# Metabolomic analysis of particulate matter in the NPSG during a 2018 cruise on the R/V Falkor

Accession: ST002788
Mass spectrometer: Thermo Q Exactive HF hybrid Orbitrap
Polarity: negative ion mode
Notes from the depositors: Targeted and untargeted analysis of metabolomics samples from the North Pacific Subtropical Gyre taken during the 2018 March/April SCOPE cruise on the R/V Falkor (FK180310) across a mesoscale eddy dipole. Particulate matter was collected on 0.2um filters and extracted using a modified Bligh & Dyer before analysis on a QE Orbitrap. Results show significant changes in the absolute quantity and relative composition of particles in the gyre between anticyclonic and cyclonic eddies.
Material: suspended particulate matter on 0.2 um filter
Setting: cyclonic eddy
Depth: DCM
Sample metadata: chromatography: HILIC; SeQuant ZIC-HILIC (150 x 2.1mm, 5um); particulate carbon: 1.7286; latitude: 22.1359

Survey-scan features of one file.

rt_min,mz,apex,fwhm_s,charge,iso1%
15.30,98.966,1.8e5,6,-,-
15.31,61.001,4.8e5,10,-,-
15.31,61.009,1.8e5,64,-,-
15.31,213.149,1.5e5,122,-,-
15.33,60.869,4.8e5,12,-,-
15.33,156.000,9.6e4,6,-,-
15.33,140.046,7.4e4,5,-,-
15.34,97.040,2.2e5,8,-,-
15.34,105.935,7.5e4,12,-,-
15.37,61.027,2.3e5,16,-,-
15.37,135.055,1.5e5,16,-,-
15.39,150.959,1.1e5,12,-,-
15.40,243.124,1.0e5,49,-,-
15.40,226.054,8.5e4,12,-,-
15.40,112.985,7.6e4,7,-,-
15.42,60.978,1.3e5,16,-,-
15.42,157.086,9.4e4,8,-,-
15.45,175.062,2.9e5,4,-,-
15.45,187.062,1.9e5,22,-,-
15.45,173.082,1.5e5,6,-,-
15.45,103.039,1.0e5,34,-,-
15.45,238.949,8.1e4,5,-,-
15.46,148.051,5.7e5,6,-,-
15.46,134.035,5.0e5,6,-,-
15.46,107.024,3.4e5,5,-,-
15.46,66.009,3.2e5,17,-,-
15.46,227.363,1.7e5,26,-,-
15.46,219.087,1.6e5,69,-,-
15.46,146.035,1.6e5,27,-,-
15.46,113.035,1.1e5,13,-,-
15.46,64.000,1.0e5,16,-,-
15.46,103.003,8.5e4,8,-,-
15.48,84.008,1.5e5,12,-,-
15.48,128.034,1.2e5,38,-,-
15.48,117.055,9.1e4,12,-,-
15.49,60.870,4.5e5,5,-,-
15.49,96.976,1.3e5,20,-,-
15.49,185.154,9.0e4,6,-,-
15.49,245.103,8.6e4,6,-,-
15.56,95.979,1.6e5,39,-,-
15.56,60.973,1.4e5,42,-,-
15.57,60.982,6.9e5,6,-,-
15.57,60.869,4.1e5,4,-,-
15.57,114.935,2.3e5,15,-,-
15.57,176.932,1.7e5,16,-,-
15.57,125.899,1.6e5,17,-,-
15.57,214.933,1.0e5,6,-,-
15.57,184.007,9.5e4,6,-,-
15.59,61.017,4.8e5,14,-,-
15.59,256.947,1.2e5,23,-,-
15.60,60.967,5.6e5,10,-,-
15.60,191.975,1.1e5,43,-,-
15.62,98.966,3.2e5,17,-,-
15.63,348.870,1.2e5,9,-,-
15.65,61.003,2.7e5,11,-,-
15.65,60.974,1.6e5,38,-,-
15.65,157.086,1.1e5,5,-,-
15.65,155.071,9.7e4,5,-,-
15.66,149.962,1.1e5,8,-,-
15.69,100.039,1.6e5,35,-,-
15.69,171.102,1.1e5,31,-,-
15.69,317.161,7.8e4,6,-,-
15.71,233.103,9.5e4,9,-,-
15.72,61.011,1.3e5,6,-,-
15.74,190.073,1.4e5,9,-,-
15.74,238.949,1.2e5,7,-,-
15.75,227.366,1.7e5,25,-,-
15.75,138.019,1.0e5,9,-,-
15.75,150.959,9.2e4,12,-,-
15.77,114.935,2.3e5,6,-,-
15.77,160.051,1.8e5,9,-,-
15.77,97.040,1.8e5,44,-,-
15.77,187.062,1.7e5,13,-,-
15.77,216.089,1.3e5,8,-,-
15.77,96.056,9.9e4,13,-,-
15.77,191.056,9.6e4,6,-,-
15.78,136.051,4.6e5,8,-,-
15.78,122.035,4.4e5,6,-,-
15.78,90.009,2.0e5,6,-,-
15.78,144.056,1.6e5,13,-,-
15.78,64.000,1.4e5,9,-,-
15.78,172.062,1.2e5,12,-,-
15.78,134.071,1.0e5,9,-,-
15.80,96.976,9.2e4,13,-,-
15.80,92.959,8.1e4,6,-,-
15.82,68.013,6.4e5,8,-,-
15.82,99.925,9.9e4,17,-,-
15.83,289.130,1.6e5,24,-,-
15.83,165.019,1.3e5,20,-,-
15.83,273.135,8.8e4,8,-,-
15.83,348.870,8.1e4,5,-,-
15.85,209.009,1.7e5,17,-,-
15.85,117.928,1.2e5,25,-,-
15.86,60.869,4.7e5,5,-,-
15.86,346.872,1.8e5,41,-,-
15.86,60.979,1.5e5,20,-,-
15.86,155.070,1.2e5,8,-,-
15.88,98.966,2.1e5,28,-,-
15.89,87.044,2.7e5,183,-,-
15.89,284.268,1.4e5,17,-,-
15.91,219.175,2.4e5,23,-,-
15.91,203.093,1.1e5,25,-,-
15.91,184.007,1.0e5,9,-,-
15.92,194.905,1.9e5,7,-,-
15.94,118.040,5.0e5,6,-,-
15.94,202.073,1.5e5,6,-,-
15.94,113.035,1.0e5,7,-,-
15.94,138.019,8.8e4,6,-,-
15.95,61.004,1.4e5,11,-,-
15.97,91.021,2.4e5,121,-,-
15.97,61.036,2.2e5,82,-,-
15.97,152.917,1.1e5,11,-,-
15.97,157.086,9.8e4,6,-,-
15.98,180.957,5.5e5,7,-,-
15.98,118.941,3.8e5,4,-,-
15.98,80.011,3.8e5,6,-,-
15.98,243.124,1.2e5,5,-,-
16.00,114.935,1.9e5,10,-,-
16.00,96.911,1.5e5,44,-,-
16.00,94.029,1.1e5,16,-,-
16.01,219.087,1.2e5,11,-,-
16.03,134.960,1.1e5,16,-,-
16.03,272.924,9.3e4,7,-,-
16.04,149.962,9.7e4,22,-,-
16.07,348.869,1.2e5,12,-,-
16.07,198.956,7.5e4,8,-,-
16.09,99.925,9.2e4,6,-,-
16.09,188.954,8.3e4,6,-,-
16.11,136.051,6.9e5,7,-,-
16.11,122.035,6.3e5,8,-,-
16.11,134.035,5.8e5,9,-,-
16.11,96.969,5.7e5,160,-,-
16.11,121.051,5.7e5,10,-,-
16.11,171.067,5.4e5,4,-,-
16.11,130.040,5.2e5,9,-,-
16.11,66.009,4.6e5,8,-,-
16.11,123.055,4.6e5,5,-,-
16.11,110.035,4.4e5,4,-,-
16.11,159.067,4.3e5,7,-,-
16.11,107.024,4.2e5,5,-,-
16.11,157.051,4.1e5,8,-,-
16.11,186.078,3.1e5,10,-,-
16.11,133.051,3.1e5,9,-,-
16.11,125.035,2.9e5,8,-,-
16.11,149.046,2.8e5,6,-,-
16.11,90.009,2.8e5,6,-,-
16.11,187.062,2.6e5,5,-,-
16.11,198.078,2.2e5,9,-,-
16.11,202.073,2.2e5,11,-,-
16.11,173.082,2.1e5,11,-,-
16.11,96.056,1.8e5,49,-,-
16.11,146.035,1.7e5,6,-,-
16.11,191.056,1.7e5,11,-,-
16.11,216.089,1.7e5,11,-,-
16.11,190.073,1.6e5,11,-,-
16.11,160.051,1.5e5,11,-,-
16.11,110.043,1.3e5,6,-,-
16.11,164.046,1.3e5,20,-,-
16.11,201.077,1.2e5,17,-,-
16.11,133.059,1.2e5,8,-,-
16.11,123.019,1.1e5,8,-,-
16.11,273.135,1.0e5,19,-,-
16.12,61.027,2.8e5,71,-,-
16.12,213.149,1.1e5,17,-,-
16.14,60.979,1.2e5,20,-,-
16.15,65.997,3.5e5,14,-,-
16.15,133.040,1.5e5,12,-,-
16.17,136.076,1.1e5,10,-,-
16.17,134.071,9.2e4,6,-,-
16.20,190.974,2.6e5,138,-,-
16.20,272.925,1.4e5,9,-,-
16.20,284.268,1.1e5,7,-,-
16.21,94.963,1.5e5,29,-,-
16.21,171.138,1.2e5,74,-,-
16.21,83.049,9.2e4,19,-,-
16.21,105.935,7.9e4,17,-,-
16.23,157.123,2.9e5,30,-,-
16.24,238.949,8.5e4,7,-,-
16.26,61.017,3.6e5,9,-,-
16.27,134.960,1.0e5,31,-,-
16.27,92.959,1.0e5,24,-,-
16.27,155.999,7.7e4,8,-,-
16.29,95.979,1.3e5,12,-,-
16.30,61.001,6.0e5,5,-,-
16.30,119.024,1.4e5,6,-,-
16.30,128.034,1.3e5,13,-,-
16.32,190.073,1.2e5,6,-,-
16.32,155.071,9.2e4,6,-,-
16.34,243.124,1.0e5,14,-,-
16.34,112.984,8.0e4,9,-,-
16.37,61.017,6.4e5,5,-,-
16.37,259.119,1.7e5,6,-,-
16.38,60.957,2.9e5,72,-,-
16.38,61.011,1.1e5,9,-,-
16.40,346.872,1.5e5,22,-,-
16.40,284.268,1.4e5,10,-,-
16.40,157.086,1.1e5,8,-,-
16.41,61.003,3.3e5,8,-,-
16.41,113.034,1.3e5,13,-,-
16.41,192.972,1.3e5,163,-,-
